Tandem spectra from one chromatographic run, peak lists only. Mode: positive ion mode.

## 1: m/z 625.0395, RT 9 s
x <- c(623.0321, 622.0286, 558.0175, 540.0047, 477.9906)
abundance <- c(330, 999, 43, 125, 58)

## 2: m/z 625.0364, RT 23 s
x <- c(623.0326, 622.0286, 558.0164, 541.0093, 540.0053, 477.9898)
abundance <- c(345, 999, 56, 48, 137, 60)

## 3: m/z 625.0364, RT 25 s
x <- c(623.0338, 622.0288, 558.0170, 541.0087, 540.0063, 477.9905, 475.9937)
abundance <- c(312, 999, 47, 41, 144, 54, 48)

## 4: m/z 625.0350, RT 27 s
x <- c(623.0328, 622.0289, 558.0153, 541.0065, 540.0074, 477.9901, 475.9939)
abundance <- c(340, 999, 53, 46, 145, 42, 41)

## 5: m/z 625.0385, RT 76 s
x <- c(623.0316, 622.0284, 540.0070, 477.9888)
abundance <- c(361, 999, 148, 68)

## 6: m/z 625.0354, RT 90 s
x <- c(623.0317, 622.0289, 540.0067, 477.9885)
abundance <- c(343, 999, 128, 51)

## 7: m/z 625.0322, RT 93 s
x <- c(623.0313, 622.0287, 540.0062, 477.9898)
abundance <- c(314, 999, 126, 61)

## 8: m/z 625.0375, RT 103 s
x <- c(623.0306, 622.0291, 558.0151, 541.0093, 540.0071, 477.9890)
abundance <- c(378, 999, 51, 42, 139, 58)

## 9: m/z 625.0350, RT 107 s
x <- c(623.0335, 622.0281, 558.0166, 540.0053, 477.9891)
abundance <- c(339, 999, 50, 144, 72)

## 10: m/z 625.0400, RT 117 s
x <- c(623.0311, 622.0290, 558.0149, 540.0068, 477.9881)
abundance <- c(326, 999, 41, 125, 57)

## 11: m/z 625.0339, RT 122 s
x <- c(623.0325, 622.0292, 558.0137, 540.0060, 477.9893, 393.9711)
abundance <- c(338, 999, 55, 149, 60, 41)

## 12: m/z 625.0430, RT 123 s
x <- c(623.0325, 622.0286, 558.0186, 541.0101, 540.0065, 477.9886)
abundance <- c(337, 999, 48, 48, 160, 54)

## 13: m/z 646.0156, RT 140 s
x <- c(644.0118, 429.2657, 399.2101, 260.8694, 228.9504, 163.0724)
abundance <- c(999, 60, 53, 60, 74, 104)

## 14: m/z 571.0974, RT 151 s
x <- c(303.0724, 302.0747, 301.0731, 293.0145)
abundance <- c(45, 140, 999, 152)

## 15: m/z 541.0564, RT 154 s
x <- c(273.0290, 272.0326, 271.0309, 157.0141, 156.0117, 116.0273, 108.0439)
abundance <- c(40, 66, 631, 59, 999, 44, 103)

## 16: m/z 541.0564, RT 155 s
x <- c(273.0340, 272.0326, 271.0312, 157.0146, 156.0113, 108.0447)
abundance <- c(54, 53, 513, 70, 999, 128)

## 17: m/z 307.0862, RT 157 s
x <- c(307.0881, 242.1142, 241.1082, 227.1015, 214.0959, 213.1137, 212.1051, 206.0460, 205.0528, 204.0432, 196.0845, 187.0279, 186.0330, 185.9985, 185.0067, 184.0070, 149.0387, 148.0520, 138.0522, 136.0407, 125.0921, 125.0700, 124.0867, 123.0793, 122.0698, 121.0490, 120.0449, 108.0446, 105.0472, 97.0744, 96.0690, 95.0653, 93.0584, 93.0349, 92.0503, 86.0954)
abundance <- c(775, 135, 715, 55, 61, 360, 86, 58, 150, 999, 61, 55, 485, 122, 75, 474, 51, 100, 74, 273, 69, 166, 697, 675, 141, 134, 635, 321, 62, 57, 190, 127, 83, 166, 152, 50)

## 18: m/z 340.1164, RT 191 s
x <- c(340.1190, 283.0811, 282.0753, 254.0770, 254.0428, 211.0569, 210.0567, 197.1243, 186.0519, 183.0648, 182.0596, 151.0079)
abundance <- c(171, 195, 999, 43, 287, 132, 794, 40, 101, 165, 451, 40)

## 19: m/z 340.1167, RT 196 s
x <- c(340.1162, 312.0840, 295.9603, 283.0795, 282.0748, 255.0460, 254.0443, 252.8978, 251.0830, 236.0905, 235.0643, 229.0715, 226.0579, 210.0557, 207.0568, 192.8818, 191.0766, 188.9935, 187.0590, 183.0661, 182.0596, 174.0570, 171.0295, 168.0821, 167.0684, 167.0198, 105.0093, 93.0732)
abundance <- c(107, 59, 60, 237, 999, 81, 468, 72, 61, 53, 81, 54, 76, 505, 67, 58, 68, 65, 60, 119, 517, 90, 65, 62, 84, 67, 56, 91)

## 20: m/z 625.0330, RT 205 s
x <- c(623.0311, 622.0289, 558.0168, 540.0068, 477.9890)
abundance <- c(321, 999, 51, 101, 62)

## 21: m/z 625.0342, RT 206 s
x <- c(623.0322, 622.0295, 558.0192, 540.0059, 477.9884, 475.9949, 393.9698)
abundance <- c(356, 999, 52, 146, 45, 42, 41)

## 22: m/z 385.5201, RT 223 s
x <- c(358.1184, 356.1115, 353.9583, 352.1143, 339.3322, 336.1163, 325.1264, 324.1173, 324.0927, 311.0644, 309.0126, 241.0062, 232.0644, 222.9048, 218.9934, 196.9943, 196.9207, 192.9069, 187.0410, 181.9703, 175.1327, 175.0298, 149.0135, 144.0615)
abundance <- c(437, 792, 403, 999, 643, 384, 394, 773, 379, 451, 384, 408, 466, 475, 533, 437, 384, 399, 389, 456, 389, 403, 379, 384)

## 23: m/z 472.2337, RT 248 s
x <- c(184.1042, 183.1019, 182.0945)
abundance <- c(150, 999, 110)

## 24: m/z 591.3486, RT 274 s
x <- c(279.1932, 278.1902, 233.1320)
abundance <- c(176, 999, 158)

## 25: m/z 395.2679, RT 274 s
x <- c(309.1820, 279.1927, 278.1880, 250.9169, 234.1391, 233.1326, 119.0914, 118.0867)
abundance <- c(43, 48, 154, 40, 52, 94, 82, 999)

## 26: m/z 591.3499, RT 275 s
x <- c(280.1948, 279.1928, 278.1900, 233.1326)
abundance <- c(44, 205, 999, 232)

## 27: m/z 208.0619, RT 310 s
x <- c(197.0122, 193.0154, 191.0718, 187.9638, 185.8874, 184.1109, 183.0760, 169.0996, 162.9727, 135.0017, 130.0666, 129.0668, 115.9574, 109.0678)
abundance <- c(59, 67, 58, 59, 62, 999, 55, 57, 82, 59, 64, 85, 64, 55)

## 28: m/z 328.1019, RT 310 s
x <- c(328.1005, 319.1025, 316.0841, 298.0734, 294.0964, 290.1115, 286.1056, 280.0650, 276.1512, 269.1010, 268.1391, 268.0961, 259.9094, 232.0551, 228.0942, 226.9318, 213.1093, 212.1068, 199.0135, 190.0463, 188.9804, 184.1116, 171.0100, 135.0006, 130.9980)
abundance <- c(201, 174, 56, 80, 52, 40, 225, 66, 48, 186, 56, 999, 47, 50, 44, 46, 166, 324, 41, 58, 46, 310, 43, 40, 42)

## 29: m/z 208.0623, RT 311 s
x <- c(196.1227, 185.1123, 184.1113, 180.0350, 168.9238, 143.0783, 132.9543, 128.0655, 125.0813)
abundance <- c(116, 343, 999, 92, 115, 114, 95, 136, 123)

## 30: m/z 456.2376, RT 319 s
x <- c(184.1033, 183.1033, 182.0981)
abundance <- c(122, 999, 140)

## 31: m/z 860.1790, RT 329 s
x <- c(823.4109, 822.4166, 790.4291, 759.7361, 744.8713, 705.3600, 679.9751, 645.0073, 644.0077, 628.3289, 602.7737, 597.3033, 570.3304, 543.2527, 463.1478, 410.2001, 339.1837, 339.1590, 337.2106, 304.1070, 299.1702, 282.1449, 280.1651, 270.1038, 239.1615, 215.1366, 203.1347, 201.1186, 197.1367, 187.0993, 176.0649, 175.0855, 136.0741, 129.1012, 120.0784, 104.0579)
abundance <- c(81, 89, 150, 89, 102, 81, 77, 294, 999, 82, 101, 78, 105, 84, 82, 95, 80, 78, 93, 76, 79, 82, 100, 113, 576, 134, 91, 95, 99, 80, 85, 93, 147, 151, 95, 81)

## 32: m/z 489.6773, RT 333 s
x <- c(489.6760, 388.1053, 343.1192, 342.1165, 334.1059, 333.1111, 329.1035, 328.1010, 319.0955, 316.0846, 314.0856, 305.0802, 286.1072, 269.0999, 268.0964)
abundance <- c(96, 94, 98, 999, 78, 710, 51, 552, 298, 45, 283, 119, 63, 70, 409)

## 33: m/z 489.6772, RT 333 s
x <- c(489.6770, 388.1062, 370.0957, 343.1191, 342.1162, 334.1040, 333.1112, 329.1031, 328.1010, 319.0958, 316.0840, 314.0854, 305.0801, 286.1062, 269.0997, 268.0964)
abundance <- c(85, 102, 43, 90, 999, 77, 706, 47, 549, 297, 57, 296, 137, 77, 83, 462)

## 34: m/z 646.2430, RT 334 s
x <- c(490.1781, 489.6768, 342.1167, 337.1231, 336.1200, 333.1115, 328.1010, 314.1380, 286.1069, 269.0996, 268.0963)
abundance <- c(104, 176, 299, 71, 999, 193, 50, 122, 77, 108, 639)

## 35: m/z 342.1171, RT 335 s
x <- c(342.1165, 335.0994, 334.0960, 333.1111, 328.1011, 319.0952, 316.0849, 314.0850, 305.0798, 298.0741, 294.1014, 286.1065, 280.0641, 276.0907, 269.0994, 268.0966, 258.0807, 240.0692, 212.1064, 184.1127)
abundance <- c(54, 45, 267, 53, 94, 72, 164, 111, 58, 134, 114, 204, 58, 99, 166, 999, 74, 48, 144, 73)

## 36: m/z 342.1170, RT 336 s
x <- c(342.1194, 335.0962, 334.0961, 333.1110, 328.0999, 319.0998, 316.0837, 314.0840, 305.0828, 298.0770, 294.1009, 287.1109, 286.1073, 280.0649, 276.0894, 269.1005, 268.0968, 258.0797, 240.0678, 212.1069, 184.1129)
abundance <- c(49, 58, 387, 45, 73, 57, 185, 98, 63, 100, 139, 41, 278, 72, 86, 135, 999, 71, 42, 179, 117)

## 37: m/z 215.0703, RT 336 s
x <- c(213.1053, 212.1068, 190.1195, 188.1062, 185.1157, 184.1107, 162.0886, 156.0810, 155.0713)
abundance <- c(103, 845, 44, 137, 102, 999, 118, 47, 50)

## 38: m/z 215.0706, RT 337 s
x <- c(212.1079, 197.1123, 196.1080, 190.0869, 186.1185, 185.1108, 184.1111, 182.0963, 181.9525, 175.9717, 174.1034, 169.0876, 168.0861, 162.0897, 157.0905, 156.1035, 156.0778, 155.0870, 154.9361, 152.0639, 132.9579, 130.9937, 111.0373, 90.9016)
abundance <- c(999, 90, 151, 71, 75, 72, 801, 74, 108, 72, 72, 96, 71, 102, 112, 76, 122, 90, 80, 95, 78, 120, 110, 114)

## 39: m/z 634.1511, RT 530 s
x <- c(634.1534, 506.8412, 482.7509, 415.1313, 376.0701, 365.7398, 360.0345, 359.0677, 359.0279, 357.0685, 356.0708, 349.0830, 315.0309, 309.0211, 299.0590, 287.0084, 272.9659, 271.8428, 226.0453, 208.0586, 187.0312)
abundance <- c(999, 58, 60, 74, 109, 68, 103, 89, 70, 147, 97, 64, 63, 61, 91, 161, 62, 67, 172, 60, 72)

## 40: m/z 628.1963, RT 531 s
x <- c(429.0924, 374.0854, 373.0800, 371.1012, 360.0312, 359.0318, 357.0721, 356.0706, 355.0703, 341.0140, 304.0192, 303.0194, 301.0590, 300.0592, 299.0646, 286.0047, 285.0128, 283.0341, 281.0495, 268.9837, 266.9965, 227.0385, 226.0446, 225.0423, 224.0673, 223.0651, 167.0525)
abundance <- c(74, 66, 178, 155, 160, 226, 142, 234, 999, 90, 57, 169, 104, 120, 316, 48, 325, 41, 118, 40, 112, 45, 52, 388, 75, 651, 88)

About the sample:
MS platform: impact
Method: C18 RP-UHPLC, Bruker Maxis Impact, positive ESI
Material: standard mix (sulfamethazine, sulfadimethoxine)
Run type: standard
Title: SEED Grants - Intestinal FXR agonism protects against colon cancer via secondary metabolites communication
